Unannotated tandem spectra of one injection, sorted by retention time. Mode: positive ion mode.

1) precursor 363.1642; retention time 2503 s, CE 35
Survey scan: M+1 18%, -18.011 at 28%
345.142 <100> 344.420 <47> 335.156 <28>
126.972 <26> 261.145 <16> 319.245 <14>
348.385 <13> 272.168 <12> 201.113 <11>
327.206 <10> 309.038 <9> 257.172 <8>
275.123 <8> 179.972 <7> 163.199 <7>
243.099 <7> 318.297 <7> 334.074 <7>
215.160 <7> 320.724 <6> 241.178 <6>
167.183 <6> 181.840 <6> 317.054 <6>
332.026 <5> 281.139 <5> 331.164 <5>
257.998 <4>

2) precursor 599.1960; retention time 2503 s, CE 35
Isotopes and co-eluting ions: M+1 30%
581.121 <100> 563.203 <95> 461.170 <15>
564.158 <9> 582.168 <9> 479.117 <9>
527.145 <7> 545.194 <7>

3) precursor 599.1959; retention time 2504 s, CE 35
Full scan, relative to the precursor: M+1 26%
563.198 <100> 581.127 <85> 461.135 <20>
527.211 <11> 479.102 <10> 545.112 <10>
515.074 <6>

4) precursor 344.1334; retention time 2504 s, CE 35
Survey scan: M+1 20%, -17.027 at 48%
326.741 <100> 165.071 <29> 325.820 <14>

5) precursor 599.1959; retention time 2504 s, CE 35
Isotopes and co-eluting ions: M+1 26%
581.090 <100> 563.242 <97> 564.231 <18>
461.145 <17> 582.129 <16> 479.094 <10>
527.152 <9> 545.181 <8>

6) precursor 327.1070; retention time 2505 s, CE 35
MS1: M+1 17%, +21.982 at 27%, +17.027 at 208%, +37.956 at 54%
309.240 <100> 270.178 <89> 165.075 <84>
136.955 <22> 215.158 <20> 232.939 <19>
295.135 <18> 250.893 <17> 109.085 <15>
299.299 <14> 182.965 <14> 281.087 <10>
310.188 <10> 203.045 <9> 291.256 <9>
229.260 <8> 174.924 <8> 152.089 <8>
283.198 <7> 298.315 <7> 311.359 <7>
144.891 <6> 127.018 <6> 253.258 <6>
221.147 <5> 271.297 <5> 267.216 <5>
228.044 <5>

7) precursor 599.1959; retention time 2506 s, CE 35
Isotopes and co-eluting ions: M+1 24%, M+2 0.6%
563.191 <100> 581.101 <91> 461.146 <21>
527.210 <12> 545.198 <10> 479.162 <9>
485.286 <6> 515.060 <4>

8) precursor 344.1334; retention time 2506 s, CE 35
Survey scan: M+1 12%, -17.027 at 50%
326.758 <100> 165.063 <27> 325.678 <12>

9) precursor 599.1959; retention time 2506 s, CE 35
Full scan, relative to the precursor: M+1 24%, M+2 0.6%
581.084 <100> 563.204 <91> 461.133 <17>
479.065 <10> 582.133 <7> 564.266 <7>
545.156 <7> 527.153 <7>

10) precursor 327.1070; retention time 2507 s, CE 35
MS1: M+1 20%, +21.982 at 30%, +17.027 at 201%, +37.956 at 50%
309.238 <100> 270.257 <92> 164.962 <41>
137.115 <26> 214.965 <22> 233.109 <17>
299.303 <16> 183.165 <12> 228.111 <11>
295.143 <11> 229.233 <11> 267.216 <10>
250.975 <10> 108.925 <9> 203.150 <8>
153.067 <8> 291.201 <6> 297.124 <6>
268.195 <6> 281.190 <6> 284.087 <5>
271.093 <5> 221.014 <5> 283.091 <5>
150.994 <4>

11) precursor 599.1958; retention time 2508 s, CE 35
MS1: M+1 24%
563.245 <100> 581.184 <81> 461.232 <21>
479.092 <11> 527.257 <11> 545.149 <10>
485.244 <5> 515.163 <5>

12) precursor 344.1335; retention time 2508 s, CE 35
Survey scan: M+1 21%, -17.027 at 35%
326.747 <100> 165.050 <31> 325.818 <14>

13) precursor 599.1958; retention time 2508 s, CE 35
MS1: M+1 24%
581.099 <100> 563.234 <98> 461.189 <17>
479.116 <9> 527.147 <8> 545.205 <7>
582.158 <6> 564.318 <6> 485.203 <4>

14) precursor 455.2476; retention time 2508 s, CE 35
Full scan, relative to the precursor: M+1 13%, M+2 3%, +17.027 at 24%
437.216 <100> 436.300 <54> 411.284 <31>
322.856 <26> 142.958 <22> 419.260 <19>
292.889 <13> 160.968 <12> 446.082 <11>
191.199 <10> 381.679 <10> 442.765 <9>
369.362 <8> 285.279 <8> 189.105 <7>
418.336 <7> 310.113 <7> 335.207 <6>
351.198 <6> 409.333 <6> 315.248 <6>
327.061 <5> 353.395 <5> 350.223 <5>
207.184 <5> 432.959 <5> 400.972 <5>
410.175 <5>

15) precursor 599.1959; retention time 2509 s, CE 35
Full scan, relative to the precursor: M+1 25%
563.189 <100> 581.116 <82> 461.148 <20>
545.159 <9> 479.149 <9> 527.164 <8>
485.247 <5> 515.124 <5>

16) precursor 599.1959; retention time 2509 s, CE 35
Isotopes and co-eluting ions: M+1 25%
581.115 <100> 563.179 <98> 461.149 <18>
479.030 <11> 527.164 <9> 545.161 <8>
582.130 <7> 564.250 <7> 485.206 <4>

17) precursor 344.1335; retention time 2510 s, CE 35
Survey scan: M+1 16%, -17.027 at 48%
326.891 <100> 165.010 <25> 326.046 <20>

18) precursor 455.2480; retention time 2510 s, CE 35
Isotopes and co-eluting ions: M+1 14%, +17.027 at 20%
437.185 <100> 436.236 <54> 411.259 <43>
143.025 <29> 293.147 <22> 445.724 <12>
207.113 <12> 334.907 <11> 440.398 <10>
419.333 <10> 322.652 <10> 161.194 <10>
285.151 <8> 427.332 <8> 191.120 <8>
409.289 <8> 316.328 <8> 286.208 <7>
365.027 <7> 189.164 <6> 421.261 <6>
305.129 <6> 399.808 <5> 441.941 <5>
291.969 <5> 418.224 <5> 382.410 <5>
315.168 <4>

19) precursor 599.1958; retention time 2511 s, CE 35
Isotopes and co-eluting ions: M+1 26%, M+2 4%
563.207 <100> 581.111 <86> 461.189 <23>
527.217 <14> 479.106 <11> 545.146 <9>
515.040 <7> 485.176 <5>

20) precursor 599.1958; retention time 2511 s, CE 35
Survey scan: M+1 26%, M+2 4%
581.111 <100> 563.182 <98> 461.144 <17>
527.175 <10> 479.060 <9> 545.171 <8>
564.183 <8> 582.225 <7>

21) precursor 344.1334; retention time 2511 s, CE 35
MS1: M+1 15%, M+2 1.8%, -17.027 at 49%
326.764 <100> 164.983 <30> 326.112 <24>
162.969 <4>

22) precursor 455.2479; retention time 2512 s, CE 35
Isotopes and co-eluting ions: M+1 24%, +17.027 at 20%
436.416 <100> 437.271 <86> 143.045 <80>
411.316 <68> 293.268 <33> 323.234 <24>
207.080 <21> 419.198 <18> 315.361 <17>
292.346 <14> 285.089 <14> 189.110 <13>
418.439 <13> 446.201 <12> 160.815 <12>
275.278 <11> 332.280 <10> 422.837 <9>
324.255 <9> 390.826 <9> 409.285 <9>
410.310 <8> 330.012 <8> 191.195 <8>
304.996 <8> 328.182 <8> 349.140 <8>
393.120 <7>

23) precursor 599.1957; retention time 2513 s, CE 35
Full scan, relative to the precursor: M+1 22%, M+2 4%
563.182 <100> 581.148 <80> 461.150 <22>
527.252 <12> 545.190 <12> 479.165 <10>
485.189 <7> 515.091 <5>

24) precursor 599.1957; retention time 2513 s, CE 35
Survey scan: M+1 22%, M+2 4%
581.117 <100> 563.176 <94> 461.170 <20>
582.202 <10> 564.240 <9> 479.085 <9>
527.168 <8> 545.220 <8>

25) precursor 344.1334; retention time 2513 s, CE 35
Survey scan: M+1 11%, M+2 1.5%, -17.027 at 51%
326.759 <100> 164.965 <27> 326.078 <13>
162.872 <4> 325.258 <4>

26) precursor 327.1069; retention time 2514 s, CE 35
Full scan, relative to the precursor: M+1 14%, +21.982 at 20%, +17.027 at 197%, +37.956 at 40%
309.207 <100> 270.214 <96> 214.998 <48>
269.156 <47> 164.985 <41> 233.093 <31>
298.930 <30> 281.233 <21> 137.119 <20>
295.060 <19> 229.079 <17> 250.939 <17>
267.254 <14> 241.133 <12> 310.139 <12>
262.946 <10> 153.047 <10> 312.087 <10>
271.046 <8> 152.074 <7> 129.896 <6>
297.168 <6> 162.928 <6> 282.984 <5>
268.260 <5> 127.117 <5> 109.000 <5>
155.099 <5>

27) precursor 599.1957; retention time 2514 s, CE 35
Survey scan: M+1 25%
563.200 <100> 581.096 <77> 461.244 <19>
527.202 <12> 545.159 <11> 479.178 <10>
515.223 <5> 485.137 <5>

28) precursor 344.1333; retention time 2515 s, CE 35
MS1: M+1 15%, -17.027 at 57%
326.717 <100> 164.968 <28>

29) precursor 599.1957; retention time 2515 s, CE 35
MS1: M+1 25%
581.076 <100> 563.185 <95> 461.209 <16>
564.226 <11> 582.104 <11> 479.077 <9>
527.169 <9> 545.175 <6>

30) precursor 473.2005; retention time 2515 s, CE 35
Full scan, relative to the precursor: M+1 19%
207.122 <100> 383.269 <84> 435.034 <71>
455.136 <63> 456.089 <57> 454.357 <46>
429.154 <38> 421.036 <38> 384.367 <26>
225.149 <21> 320.816 <21> 437.101 <18>
248.947 <18> 442.379 <12> 294.270 <12>
189.196 <12> 412.935 <11> 387.234 <11>
149.063 <9> 428.450 <9> 260.925 <8>
386.408 <8> 286.198 <7> 231.045 <7>
311.196 <7> 378.232 <7> 435.974 <6>
367.253 <6>

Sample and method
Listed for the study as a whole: Petroselinum crispum, blank sample
Acquired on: LTQ-FT (Thermo Fisher Scientific)
Run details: organism: Petroselinum crispum; cultivar: Paramount; tissue: shoot; treatment: cultivation shelf grown, 34S labeled
Title: LC-MS analysis of parsley
